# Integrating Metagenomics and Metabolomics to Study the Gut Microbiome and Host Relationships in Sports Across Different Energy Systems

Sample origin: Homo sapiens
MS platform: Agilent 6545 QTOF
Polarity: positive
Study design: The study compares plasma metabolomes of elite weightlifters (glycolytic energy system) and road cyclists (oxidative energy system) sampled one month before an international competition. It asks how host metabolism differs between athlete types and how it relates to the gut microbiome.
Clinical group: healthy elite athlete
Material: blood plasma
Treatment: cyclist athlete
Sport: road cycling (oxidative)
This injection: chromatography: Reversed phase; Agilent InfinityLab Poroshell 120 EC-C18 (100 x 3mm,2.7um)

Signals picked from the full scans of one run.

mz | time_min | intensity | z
447.347 | 13.92 | 5.9e3 | -
531.367 | 13.92 | 2.9e3 | -
87.937 | 13.92 | 2.5e3 | -
930.494 | 13.92 | 2.2e3 | -
477.320 | 13.92 | 1.8e3 | -
122.054 | 13.92 | 1.4e3 | -
856.583 | 13.92 | 1.4e3 | -
807.625 | 13.92 | 1.3e3 | -
750.501 | 13.94 | 2.9e3 | 1
521.420 | 13.94 | 2.0e3 | -
822.538 | 13.94 | 1.8e3 | 1
579.499 | 13.94 | 1.7e3 | -
719.572 | 13.94 | 1.6e3 | -
295.227 | 13.94 | 1.6e3 | -
249.186 | 13.94 | 1.5e3 | -
921.455 | 13.94 | 1.5e3 | -
636.465 | 13.94 | 1.4e3 | -
863.508 | 13.94 | 1.2e3 | -
536.408 | 13.95 | 5.2e3 | 1
406.330 | 13.95 | 2.4e3 | -
849.559 | 13.95 | 1.8e3 | -
889.529 | 13.95 | 1.7e3 | -
449.324 | 13.95 | 1.4e3 | -
725.558 | 13.95 | 1.3e3 | 1
491.374 | 13.97 | 3.2e3 | -
706.475 | 13.97 | 2.8e3 | -
824.559 | 13.97 | 2.2e3 | -
881.484 | 13.97 | 2.2e3 | -
933.510 | 13.97 | 2.0e3 | -
922.463 | 13.97 | 1.4e3 | -
920.460 | 13.97 | 1.4e3 | -
821.587 | 13.97 | 1.3e3 | -
285.335 | 13.97 | 1.3e3 | -
620.495 | 13.99 | 5.1e3 | -
479.371 | 13.99 | 4.2e3 | -
905.482 | 13.99 | 3.3e3 | -
513.355 | 13.99 | 1.8e3 | -
907.498 | 13.99 | 1.4e3 | -
779.540 | 13.99 | 1.4e3 | -
473.363 | 13.99 | 1.3e3 | -
253.253 | 13.99 | 1.3e3 | -
787.658 | 14.00 | 5.7e3 | -
428.338 | 14.00 | 5.3e3 | -
717.556 | 14.00 | 3.0e3 | -
485.353 | 14.00 | 2.2e3 | -
338.362 | 14.00 | 1.9e3 | -
846.541 | 14.00 | 1.8e3 | -
450.319 | 14.02 | 6.1e3 | -
501.395 | 14.02 | 3.4e3 | -
429.337 | 14.02 | 2.6e3 | -
386.398 | 14.02 | 2.2e3 | -
509.380 | 14.02 | 1.5e3 | -
560.371 | 14.04 | 2.7e3 | -
109.065 | 14.05 | 7.2e3 | -
169.087 | 14.05 | 6.5e3 | -
77.039 | 14.05 | 6.1e3 | -
251.128 | 14.05 | 5.7e3 | -
123.080 | 14.05 | 5.7e3 | -
85.029 | 14.05 | 5.1e3 | -
247.133 | 14.05 | 4.9e3 | -
141.091 | 14.05 | 4.7e3 | -
81.070 | 14.05 | 4.7e3 | -
187.097 | 14.05 | 4.6e3 | -
99.081 | 14.05 | 4.6e3 | -
587.216 | 14.05 | 4.6e3 | -
99.045 | 14.05 | 4.4e3 | -
117.070 | 14.05 | 4.3e3 | -
217.159 | 14.05 | 4.3e3 | -
83.086 | 14.05 | 4.3e3 | -
57.071 | 14.05 | 4.3e3 | -
57.034 | 14.05 | 4.2e3 | -
103.039 | 14.05 | 3.7e3 | -
103.075 | 14.05 | 3.5e3 | -
187.112 | 14.05 | 3.5e3 | -
95.086 | 14.05 | 3.3e3 | -
120.057 | 14.05 | 3.0e3 | -
544.364 | 14.05 | 3.0e3 | -
662.447 | 14.05 | 2.9e3 | -
115.075 | 14.05 | 2.6e3 | -
117.091 | 14.05 | 2.4e3 | -
129.068 | 14.05 | 2.0e3 | -
97.029 | 14.05 | 1.9e3 | -
584.486 | 14.05 | 1.6e3 | -
107.086 | 14.07 | 7.4e3 | -
135.081 | 14.07 | 5.1e3 | -
69.070 | 14.07 | 4.3e3 | -
333.170 | 14.07 | 4.1e3 | -
69.034 | 14.07 | 3.6e3 | -
117.055 | 14.07 | 3.5e3 | -
335.186 | 14.07 | 3.4e3 | -
97.065 | 14.07 | 3.1e3 | -
625.396 | 14.07 | 3.0e3 | -
93.070 | 14.07 | 3.0e3 | -
102.092 | 14.07 | 2.8e3 | -
115.039 | 14.07 | 2.5e3 | -
71.050 | 14.07 | 2.2e3 | -
143.107 | 14.07 | 2.1e3 | -
147.092 | 14.07 | 2.1e3 | -
129.055 | 14.07 | 2.0e3 | -
195.122 | 14.07 | 1.6e3 | -
201.163 | 14.07 | 1.6e3 | -
736.575 | 14.07 | 1.5e3 | -
194.118 | 14.09 | 6.0e3 | -
171.126 | 14.09 | 5.5e3 | -
79.055 | 14.09 | 1.8e3 | -
511.287 | 14.09 | 1.6e3 | -
121.072 | 14.09 | 1.4e3 | -
281.052 | 14.10 | 6.8e3 | -
371.102 | 14.10 | 5.1e3 | -
746.566 | 14.10 | 4.8e3 | 1
298.083 | 14.10 | 3.0e3 | -
520.313 | 14.10 | 2.1e3 | -
448.352 | 14.10 | 1.4e3 | -
71.086 | 14.10 | 1.3e3 | -
618.422 | 14.12 | 2.8e3 | 1
80.940 | 14.12 | 2.4e3 | -
450.366 | 14.12 | 1.9e3 | -
415.321 | 14.12 | 1.8e3 | -
163.075 | 14.12 | 1.5e3 | -
304.321 | 14.12 | 1.2e3 | -
299.258 | 14.14 | 4.8e3 | -
263.238 | 14.14 | 3.8e3 | -
441.359 | 14.14 | 2.5e3 | -
479.334 | 14.14 | 2.1e3 | -
147.117 | 14.14 | 1.9e3 | -
885.503 | 14.14 | 1.8e3 | -
163.112 | 14.14 | 1.2e3 | -
702.537 | 14.15 | 4.7e3 | 1
116.972 | 14.15 | 3.7e3 | -
97.101 | 14.15 | 2.2e3 | -
497.324 | 14.15 | 2.0e3 | -
141.114 | 14.15 | 1.8e3 | -
907.499 | 14.15 | 1.5e3 | -
836.665 | 14.15 | 1.3e3 | -
121.064 | 14.17 | 6.1e3 | -
344.263 | 14.17 | 5.7e3 | -
393.321 | 14.17 | 1.6e3 | -
251.201 | 14.17 | 1.5e3 | -
888.516 | 14.17 | 1.3e3 | -
658.511 | 14.19 | 6.8e3 | 1
77.941 | 14.19 | 5.6e3 | -
281.153 | 14.19 | 4.5e3 | -
251.047 | 14.19 | 3.3e3 | -
574.396 | 14.19 | 3.2e3 | -
773.620 | 14.19 | 2.5e3 | -
363.311 | 14.19 | 1.8e3 | -
114.092 | 14.19 | 1.8e3 | -
890.501 | 14.19 | 1.2e3 | -
140.068 | 14.19 | 1.2e3 | -
407.352 | 14.20 | 7.7e3 | -
389.342 | 14.20 | 6.7e3 | -
465.357 | 14.20 | 6.2e3 | -
371.102 | 14.20 | 5.7e3 | -
225.043 | 14.20 | 5.6e3 | -
445.121 | 14.20 | 4.3e3 | -
425.364 | 14.20 | 4.1e3 | -
355.070 | 14.20 | 3.9e3 | -
149.045 | 14.20 | 3.3e3 | -
282.051 | 14.20 | 3.2e3 | -
372.103 | 14.20 | 3.0e3 | -
352.357 | 14.20 | 2.3e3 | -
575.394 | 14.20 | 2.2e3 | -
225.061 | 14.20 | 2.2e3 | -
473.324 | 14.20 | 2.1e3 | -
536.404 | 14.20 | 2.0e3 | -
797.655 | 14.20 | 1.7e3 | -
946.472 | 14.20 | 1.2e3 | -
335.295 | 14.22 | 8.3e3 | 1
374.304 | 14.22 | 7.5e3 | 1
541.387 | 14.22 | 7.2e3 | -
519.404 | 14.22 | 3.9e3 | -
223.170 | 14.22 | 3.7e3 | -
352.340 | 14.22 | 3.3e3 | -
277.216 | 14.22 | 2.8e3 | -
485.354 | 14.22 | 2.6e3 | -
93.956 | 14.22 | 1.7e3 | -
133.123 | 14.22 | 1.4e3 | -
785.712 | 14.22 | 1.3e3 | -
815.693 | 14.22 | 1.2e3 | -
614.485 | 14.24 | 8.1e3 | 1
279.232 | 14.24 | 6.1e3 | 1
807.633 | 14.24 | 1.5e3 | -
415.357 | 14.24 | 1.3e3 | -
400.249 | 14.25 | 6.5e3 | -
790.618 | 14.25 | 2.4e3 | 1
205.123 | 14.25 | 2.2e3 | -
314.270 | 14.27 | 4.9e3 | -
530.368 | 14.27 | 2.8e3 | -
383.205 | 14.27 | 2.3e3 | -
132.102 | 14.27 | 2.1e3 | -
272.223 | 14.27 | 2.0e3 | -
479.333 | 14.27 | 1.9e3 | -
509.279 | 14.27 | 1.7e3 | -
177.112 | 14.27 | 1.6e3 | -
822.598 | 14.27 | 1.5e3 | -
570.458 | 14.29 | 7.9e3 | 1
263.237 | 14.29 | 3.9e3 | -
848.594 | 14.29 | 3.8e3 | -
71.941 | 14.29 | 1.9e3 | -
524.452 | 14.29 | 1.7e3 | -
